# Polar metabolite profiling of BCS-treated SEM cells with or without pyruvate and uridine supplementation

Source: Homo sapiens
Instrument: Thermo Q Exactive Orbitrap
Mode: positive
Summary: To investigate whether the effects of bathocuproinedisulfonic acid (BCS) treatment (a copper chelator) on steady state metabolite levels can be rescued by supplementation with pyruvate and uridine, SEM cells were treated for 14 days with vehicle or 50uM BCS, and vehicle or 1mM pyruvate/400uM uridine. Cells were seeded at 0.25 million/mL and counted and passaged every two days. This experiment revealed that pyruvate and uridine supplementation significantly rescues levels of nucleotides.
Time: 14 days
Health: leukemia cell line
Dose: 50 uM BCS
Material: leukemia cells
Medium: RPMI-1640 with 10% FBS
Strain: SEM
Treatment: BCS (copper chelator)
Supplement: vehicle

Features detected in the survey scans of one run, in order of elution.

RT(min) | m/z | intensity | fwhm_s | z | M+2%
5.91 | 372.990 | 5.9e4 | 30 | - | -
5.91 | 85.028 | 5.8e4 | 18 | - | -
5.91 | 383.215 | 5.7e4 | 64 | - | -
5.91 | 279.092 | 4.9e4 | 76 | - | -
5.91 | 216.086 | 4.5e4 | 16 | - | -
5.91 | 156.138 | 4.4e4 | 43 | - | -
5.93 | 263.075 | 4.8e5 | 21 | 1 | -
5.93 | 284.098 | 2.3e5 | 18 | - | -
5.93 | 320.022 | 1.8e5 | 25 | - | -
5.93 | 352.319 | 1.2e5 | 59 | - | -
5.93 | 404.979 | 1.1e5 | 25 | - | -
5.93 | 786.591 | 9.5e4 | 24 | - | -
5.93 | 118.122 | 6.5e4 | 12 | - | -
5.93 | 818.924 | 5.4e4 | 26 | - | -
5.93 | 180.101 | 5.0e4 | 10 | - | -
5.93 | 242.086 | 4.8e4 | 16 | - | -
5.93 | 388.252 | 4.6e4 | 13 | - | -
5.96 | 226.179 | 5.7e5 | 76 | - | -
5.96 | 106.086 | 3.9e5 | 18 | - | -
5.96 | 212.139 | 1.6e5 | 15 | - | -
5.96 | 204.086 | 1.5e5 | 28 | - | -
5.96 | 207.061 | 1.0e5 | 16 | - | -
5.96 | 338.154 | 9.6e4 | 15 | - | -
5.96 | 459.068 | 8.3e4 | 21 | - | -
5.96 | 195.112 | 6.7e4 | 18 | - | -
5.96 | 247.042 | 6.5e4 | 39 | - | -
5.96 | 400.252 | 5.1e4 | 47 | - | -
5.96 | 169.122 | 4.8e4 | 28 | - | -
5.96 | 648.457 | 4.5e4 | 22 | - | -
5.96 | 137.096 | 4.3e4 | 27 | - | -
5.98 | 134.117 | 2.4e5 | 28 | - | -
5.98 | 206.065 | 2.1e5 | 30 | - | -
5.98 | 172.133 | 1.7e5 | 81 | - | -
5.98 | 532.438 | 1.5e5 | 50 | 1 | -
5.98 | 229.198 | 1.4e5 | 76 | - | -
5.98 | 380.165 | 1.2e5 | 49 | - | -
5.98 | 189.039 | 7.4e4 | 18 | - | -
5.98 | 154.086 | 6.3e4 | 104 | - | -
5.98 | 294.115 | 6.2e4 | 19 | - | -
5.98 | 537.165 | 5.8e4 | 55 | - | -
5.98 | 270.102 | 5.5e4 | 59 | - | -
5.98 | 216.195 | 4.9e4 | 27 | - | -
5.98 | 98.984 | 4.2e4 | 28 | - | -
5.98 | 159.112 | 4.1e4 | 25 | - | -
6.00 | 162.076 | 3.8e5 | 21 | - | -
6.00 | 231.097 | 3.6e5 | 27 | - | -
6.00 | 224.076 | 2.1e5 | 24 | - | -
6.00 | 118.120 | 1.3e5 | 21 | - | -
6.00 | 202.180 | 1.0e5 | 194 | - | -
6.00 | 200.164 | 8.7e4 | 76 | - | -
6.00 | 227.138 | 8.0e4 | 46 | - | -
6.00 | 377.164 | 8.0e4 | 47 | - | -
6.00 | 346.147 | 7.8e4 | 31 | - | -
6.00 | 115.094 | 6.9e4 | 107 | - | -
6.00 | 216.134 | 6.7e4 | 15 | - | -
6.00 | 838.901 | 6.4e4 | 28 | - | -
6.00 | 230.138 | 4.8e4 | 62 | - | -
6.00 | 219.173 | 4.8e4 | 22 | - | -
6.00 | 270.115 | 4.8e4 | 19 | - | -
6.00 | 159.076 | 4.7e4 | 21 | - | -
6.00 | 410.163 | 4.6e4 | 13 | - | -
6.00 | 267.195 | 4.2e4 | 19 | - | -
6.00 | 172.060 | 4.2e4 | 38 | - | -
6.03 | 127.072 | 6.2e5 | 15 | - | -
6.03 | 630.043 | 2.7e5 | 33 | 1 | -
6.03 | 836.904 | 2.6e5 | 37 | - | -
6.03 | 194.084 | 1.4e5 | 46 | - | -
6.03 | 304.149 | 9.8e4 | 18 | - | -
6.03 | 377.248 | 9.6e4 | 19 | - | -
6.03 | 794.539 | 8.8e4 | 15 | - | -
6.03 | 310.109 | 8.7e4 | 38 | - | -
6.03 | 219.056 | 8.3e4 | 32 | - | -
6.03 | 285.093 | 7.9e4 | 55 | - | -
6.03 | 852.877 | 7.4e4 | 44 | - | -
6.03 | 394.167 | 7.3e4 | 13 | - | -
6.03 | 193.133 | 7.1e4 | 88 | - | -
6.03 | 356.153 | 6.5e4 | 15 | - | -
6.03 | 201.086 | 5.7e4 | 44 | - | -
6.03 | 142.049 | 5.4e4 | 27 | - | -
6.03 | 396.964 | 5.2e4 | 40 | - | -
6.03 | 187.107 | 4.9e4 | 81 | - | -
6.03 | 343.293 | 4.5e4 | 62 | - | -
6.03 | 215.138 | 4.1e4 | 76 | - | -
6.03 | 176.091 | 4.0e4 | 6 | - | -
6.05 | 296.130 | 2.9e5 | 84 | 1 | -
6.05 | 187.180 | 1.5e5 | 49 | - | -
6.05 | 119.083 | 1.5e5 | 10 | - | -
6.05 | 214.180 | 1.1e5 | 53 | - | -
6.05 | 198.148 | 8.0e4 | 56 | - | -
6.05 | 228.122 | 7.6e4 | 47 | - | -
6.05 | 358.366 | 7.4e4 | 55 | - | -
6.05 | 175.090 | 6.2e4 | 96 | - | -
6.05 | 247.087 | 5.7e4 | 44 | - | -
6.05 | 115.075 | 5.0e4 | 55 | - | -
6.05 | 71.085 | 5.0e4 | 15 | - | -
6.05 | 126.091 | 4.9e4 | 15 | - | -
6.05 | 227.211 | 4.6e4 | 43 | - | -
6.05 | 611.178 | 4.4e4 | 13 | - | -
6.08 | 176.139 | 5.6e5 | 16 | 1 | -
6.08 | 192.050 | 4.9e5 | 24 | - | -
6.08 | 244.190 | 3.7e5 | 67 | - | -
6.08 | 239.148 | 3.2e5 | 153 | - | -
6.08 | 428.081 | 2.6e5 | 10 | - | -
6.08 | 190.107 | 2.6e5 | 61 | - | -
6.08 | 410.071 | 2.5e5 | 6 | - | -
6.08 | 214.090 | 2.5e5 | 59 | - | -
6.08 | 133.099 | 1.9e5 | 15 | - | -
6.08 | 210.060 | 1.7e5 | 24 | - | -
6.08 | 516.036 | 1.6e5 | 27 | 1 | -
6.08 | 460.201 | 1.5e5 | 49 | - | -
6.08 | 294.081 | 1.3e5 | 15 | - | -
6.08 | 188.055 | 1.1e5 | 27 | - | -
6.08 | 115.050 | 9.9e4 | 33 | - | -
6.08 | 80.049 | 9.5e4 | 33 | - | -
6.08 | 338.087 | 8.9e4 | 25 | - | -
6.08 | 400.241 | 8.4e4 | 58 | - | -
6.08 | 212.164 | 8.2e4 | 62 | - | -
6.08 | 198.185 | 7.6e4 | 68 | - | -
6.08 | 186.095 | 6.9e4 | 37 | - | -
6.08 | 830.897 | 6.3e4 | 117 | - | -
6.08 | 433.037 | 6.3e4 | 19 | - | -
6.08 | 175.148 | 6.2e4 | 43 | - | -
6.08 | 215.066 | 6.2e4 | 44 | - | -
6.08 | 319.080 | 5.9e4 | 19 | - | -
6.08 | 183.101 | 5.8e4 | 103 | - | -
6.08 | 311.184 | 5.5e4 | 25 | - | -
6.08 | 137.112 | 5.2e4 | 13 | - | -
6.08 | 152.128 | 5.2e4 | 22 | - | -
6.08 | 83.085 | 5.1e4 | 64 | - | -
6.08 | 113.071 | 5.0e4 | 34 | - | -
6.08 | 354.334 | 5.0e4 | 40 | - | -
6.08 | 283.174 | 4.9e4 | 79 | - | -
6.08 | 327.076 | 4.7e4 | 66 | - | -
6.08 | 170.081 | 4.3e4 | 13 | - | -
6.08 | 212.149 | 4.2e4 | 12 | - | -
6.10 | 74.096 | 3.4e5 | 27 | - | -
6.10 | 320.076 | 2.1e5 | 27 | - | -
6.10 | 370.231 | 1.7e5 | 19 | - | -
6.10 | 196.060 | 9.5e4 | 31 | - | -
6.10 | 261.155 | 8.9e4 | 27 | - | -
6.10 | 168.089 | 8.4e4 | 16 | - | -
6.10 | 415.027 | 8.0e4 | 13 | - | -
6.10 | 123.040 | 7.0e4 | 41 | - | -
6.10 | 180.145 | 6.7e4 | 37 | - | -
6.10 | 230.174 | 6.0e4 | 44 | - | -
6.10 | 188.128 | 5.6e4 | 96 | - | -
6.10 | 228.231 | 5.6e4 | 103 | - | -
6.10 | 152.070 | 5.4e4 | 74 | - | -
6.10 | 203.062 | 4.9e4 | 55 | - | -
6.10 | 311.166 | 4.7e4 | 16 | - | -
6.10 | 147.080 | 4.6e4 | 28 | - | -
6.10 | 154.072 | 4.5e4 | 10 | - | -
6.10 | 211.096 | 4.5e4 | 16 | - | -
6.10 | 216.122 | 4.3e4 | 12 | - | -
6.10 | 302.066 | 4.1e4 | 16 | - | -
6.13 | 247.166 | 3.1e5 | 151 | - | -
6.13 | 91.107 | 1.7e5 | 16 | - | -
6.13 | 138.122 | 1.4e5 | 16 | - | -
6.13 | 131.081 | 1.3e5 | 36 | - | -
6.13 | 74.086 | 1.1e5 | 16 | - | -
6.13 | 837.905 | 8.8e4 | 37 | - | -
6.13 | 155.106 | 8.3e4 | 64 | - | -
6.13 | 139.162 | 7.9e4 | 21 | - | -
6.13 | 268.172 | 5.8e4 | 15 | - | -
6.15 | 90.055 | 2.5e5 | 31 | - | -
6.15 | 185.164 | 1.8e5 | 28 | - | -
6.15 | 192.138 | 1.4e5 | 43 | - | -
6.15 | 517.419 | 9.9e4 | 16 | - | -
6.15 | 193.143 | 9.4e4 | 205 | - | -
6.15 | 323.143 | 9.2e4 | 19 | - | -
6.15 | 237.169 | 9.2e4 | 118 | - | -
6.15 | 139.075 | 8.8e4 | 49 | - | -
6.15 | 363.170 | 5.7e4 | 37 | - | -
6.15 | 330.160 | 5.3e4 | 7 | - | -
6.15 | 168.138 | 4.8e4 | 27 | - | -
6.15 | 368.261 | 4.6e4 | 25 | - | -
6.15 | 137.065 | 4.6e4 | 69 | - | -
6.18 | 155.054 | 1.7e5 | 13 | - | -
6.18 | 199.180 | 1.7e5 | 53 | - | -
6.18 | 157.169 | 1.6e5 | 30 | - | -
6.18 | 90.066 | 1.3e5 | 13 | - | -
6.18 | 227.183 | 8.9e4 | 58 | - | -
6.18 | 109.101 | 4.9e4 | 16 | - | -
6.18 | 116.107 | 4.8e4 | 34 | - | -
6.18 | 167.033 | 4.7e4 | 62 | - | -
6.18 | 183.137 | 4.7e4 | 25 | - | -
6.18 | 128.107 | 4.1e4 | 27 | - | -
6.20 | 336.324 | 5.4e4 | 59 | - | -
6.20 | 122.069 | 4.9e4 | 13 | - | -
6.23 | 100.112 | 6.1e5 | 40 | - | -
6.23 | 342.058 | 8.2e4 | 25 | - | -
6.23 | 253.154 | 5.4e4 | 45 | - | -
6.23 | 254.107 | 4.9e4 | 28 | - | -
6.23 | 103.955 | 4.6e4 | 51 | - | -
6.23 | 174.112 | 4.1e4 | 24 | - | -
6.25 | 221.091 | 2.4e5 | 54 | - | -
6.25 | 72.044 | 1.8e5 | 37 | - | -
6.25 | 166.107 | 1.3e5 | 18 | - | -
6.25 | 248.148 | 8.5e4 | 22 | - | -
6.25 | 145.072 | 7.5e4 | 10 | - | -
6.25 | 141.091 | 5.2e4 | 10 | - | -
6.25 | 276.194 | 5.2e4 | 64 | - | -
6.25 | 213.086 | 4.6e4 | 25 | - | -
6.25 | 782.951 | 4.5e4 | 39 | - | -
6.25 | 281.138 | 4.4e4 | 44 | - | -
6.25 | 152.016 | 4.2e4 | 13 | - | -
6.25 | 365.204 | 4.1e4 | 9 | - | -
6.28 | 196.126 | 6.4e4 | 97 | - | -
6.28 | 239.085 | 6.2e4 | 16 | - | -
6.28 | 344.226 | 5.6e4 | 76 | - | -
6.28 | 208.169 | 5.2e4 | 44 | - | -
6.28 | 267.194 | 4.8e4 | 27 | - | -
6.28 | 96.044 | 4.5e4 | 75 | - | -
6.28 | 180.101 | 4.3e4 | 13 | - | -
6.30 | 138.076 | 3.7e5 | 27 | - | -
6.30 | 160.017 | 2.5e5 | 22 | - | -
6.30 | 156.064 | 8.7e4 | 24 | - | -
6.30 | 186.112 | 5.9e4 | 52 | - | -
6.30 | 207.123 | 5.5e4 | 63 | - | -
6.30 | 164.091 | 5.3e4 | 19 | - | -
6.30 | 150.051 | 5.0e4 | 10 | - | -
6.30 | 151.056 | 4.9e4 | 18 | - | -
6.32 | 203.102 | 6.3e5 | 41 | - | -
6.32 | 165.113 | 5.2e4 | 73 | - | -
6.32 | 174.123 | 4.5e4 | 7 | - | -
6.35 | 216.086 | 1.1e5 | 24 | - | -
6.35 | 221.112 | 6.7e4 | 36 | - | -
6.35 | 103.052 | 4.2e4 | 16 | - | -
6.37 | 143.081 | 2.3e5 | 34 | - | -
6.37 | 159.091 | 1.9e5 | 18 | - | -
6.37 | 118.065 | 1.3e5 | 21 | - | -
6.37 | 151.057 | 8.0e4 | 19 | - | -
6.37 | 170.060 | 7.3e4 | 15 | - | -
6.37 | 186.148 | 4.7e4 | 48 | - | -
6.40 | 146.060 | 3.0e5 | 18 | - | -
6.40 | 119.081 | 3.0e5 | 37 | - | -
6.40 | 144.080 | 1.5e5 | 18 | - | -
6.40 | 156.066 | 1.5e5 | 19 | - | -
6.40 | 203.081 | 1.3e5 | 51 | - | -
6.40 | 204.105 | 7.5e4 | 25 | - | -
6.40 | 91.039 | 5.4e4 | 15 | - | -
6.40 | 272.185 | 5.1e4 | 41 | - | -
6.42 | 157.071 | 2.2e5 | 22 | - | -
6.42 | 155.075 | 1.8e5 | 19 | - | -
6.42 | 132.080 | 1.3e5 | 18 | - | -
6.42 | 107.065 | 1.3e5 | 19 | - | -
6.42 | 172.067 | 7.3e4 | 22 | - | -
6.42 | 130.065 | 6.0e4 | 30 | - | -
6.42 | 111.059 | 5.7e4 | 18 | - | -
6.42 | 162.112 | 5.7e4 | 28 | - | -
6.42 | 227.078 | 5.5e4 | 16 | - | -
6.42 | 108.060 | 5.3e4 | 15 | - | -
6.42 | 820.909 | 4.9e4 | 33 | - | -
6.42 | 134.031 | 4.3e4 | 16 | - | -
6.42 | 124.023 | 4.1e4 | 12 | - | -
6.45 | 137.045 | 3.9e5 | 19 | - | -
6.45 | 444.377 | 2.0e5 | 93 | - | -
6.45 | 461.356 | 1.3e5 | 94 | - | -
6.45 | 210.100 | 7.1e4 | 16 | - | -
6.45 | 200.128 | 6.6e4 | 150 | - | -
6.45 | 722.503 | 6.2e4 | 131 | - | -
6.45 | 237.195 | 6.1e4 | 57 | - | -
6.45 | 337.103 | 5.0e4 | 22 | - | -
6.45 | 144.101 | 5.0e4 | 6 | - | -
6.45 | 806.933 | 4.6e4 | 39 | - | -
6.45 | 294.115 | 4.6e4 | 39 | - | -
6.45 | 213.148 | 4.5e4 | 19 | - | -
6.45 | 112.075 | 4.3e4 | 37 | - | -
6.45 | 258.169 | 4.1e4 | 44 | - | -
6.47 | 186.076 | 1.1e5 | 59 | - | -
6.47 | 189.086 | 9.8e4 | 51 | - | -
6.47 | 184.108 | 8.9e4 | 18 | - | -
6.47 | 157.078 | 8.5e4 | 21 | - | -
6.47 | 157.064 | 5.3e4 | 18 | - | -
6.50 | 773.965 | 4.3e4 | 24 | - | -
6.52 | 804.936 | 1.3e5 | 46 | 1 | -
6.52 | 185.128 | 9.8e4 | 96 | - | -
6.52 | 178.086 | 5.5e4 | 16 | - | -
6.52 | 101.115 | 5.0e4 | 55 | - | -
6.55 | 194.128 | 3.6e5 | 13 | 1 | -
6.57 | 159.076 | 1.2e5 | 18 | - | -
6.60 | 118.122 | 4.9e5 | 13 | 1 | -
6.60 | 141.066 | 1.6e5 | 16 | - | -
6.62 | 445.976 | 5.7e5 | 6 | - | -
6.62 | 158.117 | 5.5e5 | 6 | - | -
6.62 | 127.061 | 5.5e5 | 6 | - | -
6.62 | 165.087 | 5.1e5 | 6 | - | -
6.62 | 351.008 | 4.8e5 | 6 | - | -
6.62 | 166.071 | 4.8e5 | 6 | - | -
6.62 | 92.110 | 4.5e5 | 6 | - | -
6.62 | 335.014 | 4.4e5 | 6 | - | -
6.62 | 257.076 | 4.4e5 | 6 | - | -
6.62 | 204.122 | 3.7e5 | 6 | - | -
6.62 | 249.107 | 3.5e5 | 9 | - | -
6.62 | 275.087 | 2.9e5 | 6 | - | -
6.62 | 201.087 | 2.5e5 | 6 | - | -
6.62 | 278.086 | 2.2e5 | 7 | - | -
6.62 | 250.091 | 2.1e5 | 6 | - | -
6.62 | 234.133 | 2.1e5 | 9 | - | -
6.62 | 352.017 | 2.0e5 | 6 | - | -
6.62 | 293.040 | 1.3e5 | 6 | - | -
6.62 | 220.117 | 1.2e5 | 9 | - | -
6.62 | 129.104 | 9.8e4 | 9 | - | -
6.62 | 215.066 | 7.8e4 | 12 | - | -
6.62 | 150.000 | 6.6e4 | 14 | - | -
6.62 | 106.086 | 5.1e4 | 38 | - | -
6.62 | 169.133 | 4.8e4 | 10 | - | -
6.62 | 129.066 | 4.6e4 | 32 | - | -
6.62 | 684.194 | 4.3e4 | 36 | - | -
6.62 | 153.065 | 4.2e4 | 20 | - | -
6.65 | 232.081 | 1.5e5 | 26 | - | -
6.65 | 190.034 | 5.1e4 | 27 | - | -
6.65 | 110.060 | 4.4e4 | 45 | - | -
6.67 | 178.122 | 4.5e5 | 30 | 1 | -
6.67 | 262.175 | 1.1e5 | 13 | - | -
6.67 | 170.117 | 1.0e5 | 69 | - | -
6.67 | 772.962 | 1.0e5 | 36 | - | -
6.67 | 282.119 | 8.3e4 | 13 | - | -
6.67 | 124.024 | 6.8e4 | 18 | - | -
6.70 | 214.070 | 1.7e5 | 27 | - | -
6.70 | 388.985 | 8.8e4 | 42 | - | -
6.70 | 391.001 | 6.6e4 | 61 | - | -
6.70 | 212.103 | 4.6e4 | 14 | - | -
6.72 | 184.006 | 1.2e5 | 60 | - | -
6.72 | 150.112 | 5.5e4 | 35 | - | -
6.75 | 359.011 | 1.9e5 | 30 | - | -
6.75 | 375.005 | 9.7e4 | 33 | - | -
6.75 | 372.990 | 6.4e4 | 27 | - | -
6.77 | 102.127 | 6.5e5 | 33 | 1 | -
6.77 | 174.039 | 4.1e5 | 20 | - | -
6.77 | 304.050 | 1.3e5 | 36 | - | -
6.77 | 203.175 | 1.2e5 | 72 | - | -
6.77 | 146.044 | 7.0e4 | 23 | - | -
6.77 | 166.107 | 6.8e4 | 15 | - | -
6.77 | 424.943 | 4.3e4 | 32 | - | -
6.80 | 205.104 | 3.1e5 | 12 | - | -
6.80 | 145.072 | 1.3e5 | 12 | - | -
6.80 | 204.134 | 1.1e5 | 15 | - | -
6.80 | 162.168 | 6.8e4 | 24 | - | -
6.80 | 153.053 | 6.5e4 | 14 | - | -
6.82 | 173.164 | 2.0e5 | 14 | - | -
6.82 | 133.072 | 1.1e5 | 12 | - | -
6.82 | 190.012 | 8.0e4 | 14 | - | -
6.85 | 227.086 | 2.1e5 | 14 | - | -
6.85 | 408.969 | 1.5e5 | 39 | - | -
6.85 | 228.097 | 4.6e4 | 42 | - | -
6.85 | 202.016 | 4.5e4 | 51 | - | -
6.85 | 261.120 | 4.2e4 | 26 | - | -
6.88 | 161.164 | 6.3e5 | 27 | - | -
6.88 | 345.085 | 2.1e5 | 29 | 1 | -
6.88 | 159.149 | 8.4e4 | 11 | - | -
6.90 | 134.081 | 1.4e5 | 17 | - | -
6.90 | 214.032 | 1.2e5 | 38 | - | -
6.90 | 124.024 | 9.2e4 | 11 | - | -
6.90 | 202.155 | 4.2e4 | 9 | - | -
6.95 | 148.096 | 3.1e5 | 20 | - | -
6.95 | 115.123 | 4.5e4 | 50 | - | -
6.95 | 202.118 | 4.3e4 | 26 | - | -
6.95 | 166.097 | 4.1e4 | 26 | - | -
6.98 | 434.933 | 4.5e5 | 6 | - | -
6.98 | 836.904 | 2.0e5 | 6 | - | -
6.98 | 130.086 | 1.9e5 | 32 | - | -
6.98 | 300.068 | 1.6e5 | 18 | - | -
6.98 | 440.940 | 1.4e5 | 68 | - | -
6.98 | 397.142 | 1.3e5 | 14 | - | -
6.98 | 159.157 | 1.2e5 | 17 | - | -
7.00 | 214.143 | 4.4e5 | 12 | 1 | -
7.00 | 122.069 | 5.7e4 | 20 | - | -
7.00 | 217.154 | 4.6e4 | 15 | - | -
7.03 | 120.070 | 8.0e4 | 17 | - | -
7.03 | 255.008 | 5.2e4 | 11 | - | -
7.03 | 112.099 | 4.3e4 | 14 | - | -
7.05 | 120.060 | 7.4e4 | 14 | - | -
7.05 | 166.122 | 5.3e4 | 9 | - | -
7.05 | 380.993 | 4.9e4 | 14 | - | -
7.05 | 243.964 | 4.4e4 | 17 | - | -
7.08 | 84.044 | 2.7e5 | 24 | - | -
7.08 | 232.042 | 2.0e5 | 30 | - | -
7.08 | 206.077 | 1.4e5 | 29 | - | -
7.08 | 721.500 | 1.3e5 | 94 | - | -
7.08 | 162.997 | 7.8e4 | 14 | - | -
7.08 | 120.061 | 7.5e4 | 18 | - | -
7.08 | 174.997 | 6.1e4 | 23 | - | -
7.08 | 358.195 | 6.0e4 | 17 | - | -
7.08 | 89.107 | 5.9e4 | 33 | - | -
7.08 | 234.982 | 5.2e4 | 14 | - | -
7.08 | 309.040 | 4.9e4 | 20 | - | -
7.10 | 165.050 | 6.5e5 | 32 | 1 | 14
7.10 | 181.028 | 3.4e5 | 26 | - | -
7.10 | 103.039 | 1.8e5 | 20 | - | -
7.10 | 367.091 | 1.7e5 | 23 | - | -
7.10 | 140.002 | 1.7e5 | 32 | - | -
7.10 | 162.008 | 6.8e4 | 39 | - | -
7.10 | 183.061 | 6.6e4 | 30 | - | -
7.10 | 85.028 | 6.0e4 | 29 | - | -
7.10 | 121.062 | 4.5e4 | 11 | - | -
7.13 | 124.024 | 1.2e5 | 18 | - | -
7.13 | 222.054 | 9.9e4 | 21 | - | -
7.13 | 224.039 | 9.6e4 | 17 | - | -
7.13 | 177.087 | 7.2e4 | 11 | - | -
